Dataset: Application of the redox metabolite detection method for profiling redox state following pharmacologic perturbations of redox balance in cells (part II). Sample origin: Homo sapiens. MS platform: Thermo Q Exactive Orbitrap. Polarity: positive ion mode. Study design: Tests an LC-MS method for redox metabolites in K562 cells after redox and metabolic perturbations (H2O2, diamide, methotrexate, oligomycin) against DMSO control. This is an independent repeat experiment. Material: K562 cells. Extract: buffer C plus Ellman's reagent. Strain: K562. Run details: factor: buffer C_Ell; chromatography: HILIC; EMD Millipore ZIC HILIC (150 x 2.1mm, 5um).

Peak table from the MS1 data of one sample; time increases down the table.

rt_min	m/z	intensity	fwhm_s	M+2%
0.82	262.832	4.5e4	10	-
0.82	135.080	4.3e4	28	-
0.84	324.806	5.0e4	22	-
0.87	74.081	9.9e4	10	-
0.87	289.273	4.8e4	37	-
0.89	269.866	5.2e4	36	-
0.89	365.206	5.0e4	28	-
0.89	232.169	4.9e4	16	-
0.91	373.994	6.5e4	32	-
0.91	91.054	4.5e4	60	-
0.94	184.889	2.7e5	63	-
0.94	224.881	1.8e5	59	-
0.94	392.167	4.5e4	6	-
0.96	256.263	4.9e4	25	-
0.99	74.114	1.3e5	19	-
1.05	214.253	5.7e4	46	-
1.12	240.855	5.9e4	65	-
1.16	330.845	4.4e4	24	-
1.20	74.094	3.6e5	13	-
1.20	137.107	5.3e4	24	-
1.20	156.138	5.1e4	79	-
1.20	384.310	5.0e4	26	-
1.20	142.086	4.5e4	13	-
1.20	194.140	4.5e4	67	-
1.20	446.347	4.4e4	24	-
1.20	306.300	4.4e4	9	-
1.23	113.107	8.3e5	97	-
1.23	150.128	4.7e4	9	-
1.27	296.051	6.4e4	31	-
1.27	708.485	5.4e4	20	-
1.27	280.104	4.4e4	22	-
1.31	477.397	4.7e4	13	-
1.31	215.076	4.6e4	9	-
1.31	737.544	4.6e4	17	-
1.31	211.169	4.4e4	13	-
1.31	373.994	4.4e4	15	-
1.34	234.917	2.1e5	36	-
1.34	74.101	6.4e4	17	-
1.34	74.101	5.5e4	15	-
1.38	74.094	3.1e5	11	-
1.38	193.143	5.6e4	17	-
1.38	186.912	4.7e4	38	-
1.38	290.268	4.6e4	17	-
1.38	332.279	4.5e4	13	-
1.42	168.946	1.1e5	31	-
1.45	237.196	6.8e5	50	-
1.45	74.094	2.4e5	9	-
1.45	274.910	1.0e5	31	-
1.45	290.884	6.5e4	32	-
1.45	150.112	6.2e4	11	-
1.45	171.100	5.6e4	17	-
1.45	456.306	5.4e4	9	-
1.45	172.181	5.2e4	43	-
1.45	410.185	5.1e4	11	-
1.45	184.920	4.6e4	38	-
1.45	169.170	4.4e4	24	-
1.45	220.133	4.4e4	24	-
1.45	272.258	4.4e4	15	-
1.49	144.927	3.7e5	39	-
1.49	74.094	2.7e5	13	-
1.49	400.243	5.2e4	13	-
1.49	126.055	5.2e4	11	-
1.49	342.299	4.5e4	9	-
1.49	97.991	4.5e4	20	-
1.52	238.199	1.1e5	34	-
1.52	383.217	5.7e4	22	-
1.52	492.454	4.4e4	13	-
1.56	74.098	4.6e5	26	-
1.60	625.517	7.5e5	11	-
1.60	902.573	7.4e5	6	-
1.60	605.550	6.2e5	9	-
1.63	538.519	8.1e5	13	-
1.63	882.599	6.5e5	9	-
1.63	778.572	5.9e5	9	-
1.63	820.581	5.2e5	11	-
1.63	738.504	4.4e5	15	-
1.67	742.535	1.0e6	15	-
1.67	489.356	1.0e6	13	-
1.67	89.842	1.0e6	13	-
1.67	822.632	1.0e6	19	-
1.67	759.219	9.7e5	11	-
1.67	702.538	8.8e5	51	-
1.67	84.395	8.4e5	17	-
1.67	89.618	8.2e5	13	-
1.67	89.840	7.9e5	13	-
1.67	700.525	7.7e5	15	-
1.67	408.367	7.3e5	13	-
1.67	87.175	6.9e5	17	-
1.67	86.951	6.9e5	15	-
1.67	728.556	6.7e5	28	-
1.67	796.580	6.6e5	13	-
1.67	740.555	6.3e5	11	-
1.67	89.617	6.2e5	13	-
1.67	92.732	6.2e5	9	-
1.67	89.953	5.8e5	13	-
1.67	445.330	5.5e5	11	-
1.67	468.388	5.2e5	13	-
1.67	752.518	4.9e5	13	-
1.67	82.731	4.9e5	15	-
1.67	86.950	4.9e5	13	-
1.67	89.730	4.8e5	13	-
1.67	92.509	4.7e5	13	-
1.67	78.614	4.1e5	17	-
1.67	822.597	4.1e5	17	-
1.67	92.843	4.0e5	11	-
1.67	517.387	3.9e5	11	-
1.67	81.169	3.8e5	13	-
1.67	87.062	3.8e5	11	-
1.67	92.844	3.7e5	9	-
1.67	87.063	3.7e5	9	-
1.67	78.279	3.6e5	17	-
1.67	87.286	3.6e5	13	-
1.67	81.616	3.6e5	17	-
1.67	89.728	3.6e5	11	-
1.67	92.507	3.4e5	11	-
1.67	92.619	3.3e5	11	-
1.67	79.952	2.6e5	9	-
1.70	87.623	9.5e5	9	-
1.70	664.525	9.3e5	15	-
1.70	78.503	9.2e5	19	-
1.70	798.597	9.0e5	17	-
1.70	692.520	8.9e5	19	-
1.70	364.341	8.8e5	13	-
1.70	770.564	8.5e5	15	-
1.70	690.505	8.3e5	26	-
1.70	82.955	7.6e5	19	-
1.70	78.502	7.4e5	19	-
1.70	125.000	7.2e5	15	-
1.70	841.647	5.6e5	21	-
1.70	452.394	5.2e5	13	-
1.70	190.145	4.9e5	21	-
1.70	82.953	4.9e5	13	-
1.70	816.589	4.6e5	11	-
1.70	87.174	4.5e5	17	-
1.70	424.362	4.4e5	13	-
1.70	466.379	4.2e5	11	-
1.70	82.951	3.9e5	15	-
1.70	78.278	3.9e5	15	-
1.70	90.066	3.6e5	8	-
1.70	674.509	3.5e5	19	-
1.70	728.521	3.4e5	11	-
1.70	86.727	3.0e5	9	-
1.70	90.513	3.0e5	19	-
1.70	380.336	2.7e5	15	-
1.70	196.649	2.4e5	9	-
1.74	84.730	9.2e5	19	-
1.74	472.339	7.4e5	15	-
1.74	622.406	6.9e5	8	-
1.74	87.621	5.5e5	19	-
1.74	753.559	5.4e5	17	-
1.74	342.300	5.0e5	15	-
1.74	823.637	4.9e5	17	-
1.74	83.067	4.6e5	17	-
1.74	678.470	4.6e5	11	-
1.74	533.382	4.5e5	9	-
1.74	79.841	4.0e5	17	-
1.74	79.840	3.9e5	17	-
1.74	78.615	3.4e5	13	-
1.74	91.771	2.1e5	8	-
1.77	689.556	9.7e5	19	-
1.77	761.513	8.3e5	13	-
1.77	550.350	8.0e5	17	-
1.77	78.174	7.7e5	23	-
1.77	287.148	6.4e5	8	-
1.77	678.538	6.1e5	8	-
1.77	798.633	6.1e5	21	-
1.77	401.340	5.9e5	13	-
1.77	425.010	5.2e5	8	-
1.77	800.649	5.2e5	23	-
1.77	636.422	5.2e5	11	-
1.77	81.618	4.7e5	13	-
1.77	648.422	4.7e5	11	-
1.77	336.310	4.0e5	8	-
1.77	868.674	3.6e5	13	-
1.77	776.641	3.5e5	11	-
1.77	78.285	3.4e5	21	-
1.77	326.304	3.1e5	11	-
1.77	83.065	3.1e5	19	-
1.77	78.286	3.1e5	23	-
1.81	360.179	1.0e6	13	-
1.81	409.179	7.0e5	8	-
1.81	585.269	6.3e5	11	-
1.81	843.662	5.6e5	17	-
1.81	78.173	5.6e5	26	-
1.81	339.263	4.9e5	17	-
1.81	237.184	4.0e5	8	-
1.81	552.401	3.7e5	8	-
1.81	82.731	3.6e5	17	-
1.81	315.122	3.5e5	13	-
1.81	802.624	3.4e5	8	-
1.85	775.637	9.2e5	19	-
1.85	456.052	7.5e5	8	-
1.85	570.354	6.7e5	15	-
1.85	568.338	6.3e5	11	-
1.85	544.339	6.0e5	19	-
1.85	480.307	5.9e5	13	-
1.85	249.184	3.9e5	15	-
1.85	311.184	3.6e5	8	-
1.88	209.153	6.8e5	13	-
1.88	508.375	5.9e5	15	-
1.88	316.320	5.8e5	21	-
1.88	330.336	5.6e5	21	-
1.88	163.075	5.6e5	11	-
1.88	510.354	5.0e5	13	-
1.88	549.977	4.1e5	8	-
1.88	466.328	4.0e5	11	-
1.88	358.367	3.7e5	13	-
1.88	356.279	2.8e5	8	-
1.88	399.357	2.5e5	8	-
1.88	195.122	2.5e5	8	-
1.92	228.195	1.1e6	21	-
1.92	482.360	9.5e5	19	-
1.92	367.131	8.1e5	8	-
1.92	438.297	8.0e5	15	-
1.92	480.344	7.2e5	15	-
1.92	643.223	6.7e5	13	-
1.92	454.292	5.3e5	11	-
1.92	464.282	4.8e5	13	-
1.92	273.253	3.6e5	8	-
1.92	158.154	3.5e5	8	-
1.95	814.685	1.0e6	47	-
1.95	236.149	8.8e5	8	-
1.95	161.041	8.0e5	8	-
1.95	251.185	4.5e5	8	-
1.99	669.203	9.6e5	15	-
1.99	520.336	6.7e5	17	-
1.99	468.307	6.1e5	17	-
1.99	438.168	5.4e5	8	-
1.99	83.775	4.3e5	8	-
1.99	564.357	3.8e5	13	-
2.02	142.032	9.2e5	8	-
2.02	532.084	8.4e5	11	-
2.02	163.042	8.2e5	8	-
2.02	91.052	7.9e5	11	-
2.02	476.306	7.0e5	11	-
2.02	494.141	5.6e5	11	-
2.02	95.040	4.9e5	11	-
2.02	220.133	4.0e5	8	-
2.02	393.157	3.9e5	6	-
2.02	279.158	2.1e5	43	-
2.06	432.279	1.0e6	11	-
2.06	432.310	7.8e5	11	-
2.06	450.320	7.7e5	11	-
2.06	686.229	4.8e5	9	-
2.06	797.621	3.7e5	15	-
2.06	308.169	3.4e5	6	-
2.06	433.330	2.2e5	39	-
2.06	856.581	1.9e5	9	-
2.09	226.180	8.8e5	9	-
2.09	244.190	8.1e5	9	-
2.09	274.273	5.2e5	19	-
2.09	289.248	3.8e5	9	-
2.09	729.589	3.5e5	17	-
2.09	822.633	3.1e5	15	-
2.09	753.559	2.1e5	13	-
2.13	700.526	2.4e5	17	-
2.13	721.555	2.1e5	26	-
2.13	776.607	2.0e5	22	-
2.16	315.263	9.4e5	11	-
2.16	138.102	4.6e5	43	-
2.16	167.154	4.6e5	64	-
2.16	464.372	3.8e5	39	-
2.16	245.185	3.4e5	9	-
2.16	843.663	3.3e5	19	-
2.16	360.362	3.0e5	43	-
2.16	351.100	2.7e5	13	-
2.16	122.096	2.7e5	39	-
2.16	767.539	2.7e5	19	-
2.16	279.101	1.7e5	34	-
2.16	163.133	1.6e5	34	-
2.20	328.232	1.1e6	9	-
2.20	516.007	4.5e5	9	-
2.20	219.112	3.7e5	11	-
2.20	125.090	3.6e5	45	-
2.20	440.203	2.8e5	6	-
2.20	448.362	2.7e5	32	-
2.20	619.162	2.6e5	13	-
2.20	131.162	2.5e5	34	-
2.20	610.182	2.4e5	15	-
2.20	722.508	2.3e5	13	-
2.20	868.675	1.8e5	15	-
2.20	211.180	1.6e5	32	-
2.20	86.951	1.0e5	13	-
2.24	601.268	8.2e5	11	-
2.24	222.031	7.3e5	6	-
2.24	216.123	5.7e5	6	-
2.24	196.097	5.1e5	9	-
2.24	202.086	3.8e5	9	-
2.24	185.165	3.6e5	49	-
2.24	396.158	3.0e5	11	-
2.24	374.170	2.9e5	11	-
2.24	114.066	2.1e5	39	-
2.24	136.076	2.0e5	9	-
2.24	749.583	1.5e5	26	-
2.24	870.690	1.3e5	26	-
2.24	839.629	1.3e5	9	-
2.27	420.304	3.6e5	9	-
2.27	240.122	1.8e5	9	-
2.27	442.036	1.8e5	6	-
2.27	798.634	1.6e5	13	-
2.27	137.060	1.5e5	9	-
2.27	274.201	1.2e5	15	-
2.31	454.109	7.6e5	11	-
2.31	187.119	3.3e5	13	-
2.31	431.383	3.0e5	37	-
2.31	87.623	2.7e5	26	-
2.31	272.112	2.6e5	17	-
2.31	194.084	2.6e5	24	-
2.31	347.214	2.2e5	13	-
2.31	190.107	2.1e5	26	-
2.31	116.070	1.5e5	11	-
2.31	741.526	1.3e5	22	-
2.31	802.627	1.1e5	24	-
2.31	532.439	9.2e4	24	-
2.31	709.546	8.1e4	11	-
2.31	308.206	6.3e4	9	-
2.34	213.098	4.1e5	41	-
2.34	798.538	2.7e5	37	-
2.34	177.127	1.9e5	24	-
2.34	154.044	1.8e5	24	-
2.34	158.117	1.8e5	22	-
2.34	89.060	1.8e5	19	-
2.34	340.267	1.7e5	32	-
2.34	844.671	1.2e5	19	-
2.34	684.201	9.0e4	9	-
2.34	82.731	8.5e4	11	-
2.36	308.069	3.3e5	21	-
2.38	212.149	5.5e5	13	-
2.38	88.076	3.0e5	52	-
2.38	177.112	2.7e5	13	-
2.38	239.066	2.1e5	19	-
2.38	133.086	1.8e5	13	-
2.38	692.521	1.4e5	13	-
2.38	143.154	1.0e5	19	-
2.38	328.011	8.3e4	19	-
2.42	114.091	1.0e6	19	-
2.42	87.399	5.8e5	22	-
2.42	282.122	5.8e5	24	-
2.42	277.198	3.0e5	39	-
2.42	725.556	2.3e5	28	-
2.42	144.048	1.7e5	9	-
2.42	187.126	1.6e5	34	-
2.42	191.164	1.4e5	26	-
2.42	529.356	9.7e4	13	-
2.42	537.166	9.2e4	19	-
2.42	304.247	6.8e4	9	-
2.45	267.144	2.3e5	19	-
2.45	799.541	1.1e5	24	-
2.45	488.357	9.9e4	13	-
2.45	136.021	9.2e4	19	-
2.45	139.086	8.9e4	9	-
2.45	195.101	8.2e4	13	-
2.49	127.039	8.3e5	11	-
2.49	167.081	2.9e5	13	-
2.49	169.133	1.7e5	17	-
2.49	214.107	1.6e5	15	-
2.49	868.675	9.4e4	15	-
2.49	382.169	7.8e4	9	-
2.52	197.081	3.4e5	13	-
2.52	125.107	2.5e5	13	-
2.52	104.070	2.4e5	37	-
2.52	409.182	2.1e5	28	-
2.52	181.026	1.6e5	9	-
2.52	146.980	1.4e5	32	-
2.52	241.154	1.1e5	9	-
2.52	172.097	9.5e4	11	-
2.52	728.519	8.3e4	9	-
2.52	742.535	8.3e4	9	-
2.52	235.169	7.9e4	13	-
2.56	339.263	7.7e5	39	-
2.56	332.330	6.1e5	86	-
2.56	152.047	4.7e5	39	-
2.56	138.091	1.8e5	13	-
2.56	129.138	1.6e5	24	-
2.56	440.266	1.5e5	19	-
2.56	158.165	1.2e5	22	-
2.56	229.154	1.2e5	11	-
2.56	796.580	1.0e5	11	-
2.56	87.735	9.2e4	13	-
2.56	159.117	7.8e4	11	-
2.56	308.206	6.6e4	11	-
2.56	74.079	6.4e4	13	-
2.60	157.133	4.6e5	114	-
2.60	172.115	3.1e5	43	-
2.60	431.036	3.1e5	22	-
2.60	184.181	2.9e5	43	-
2.60	125.071	2.1e5	13	-
2.60	123.091	1.9e5	24	-
2.60	145.170	1.7e5	17	-
2.60	171.138	1.4e5	28	-
2.60	664.460	1.4e5	15	-
2.60	476.394	1.2e5	11	-
2.60	513.356	1.1e5	15	-
2.60	147.091	9.1e4	26	-
2.60	183.149	8.7e4	17	-
2.63	72.044	1.0e6	9	-
2.63	515.169	6.4e5	26	-
2.63	372.096	5.1e5	9	-
2.63	234.076	3.6e5	26	-
2.63	268.960	3.5e5	17	-
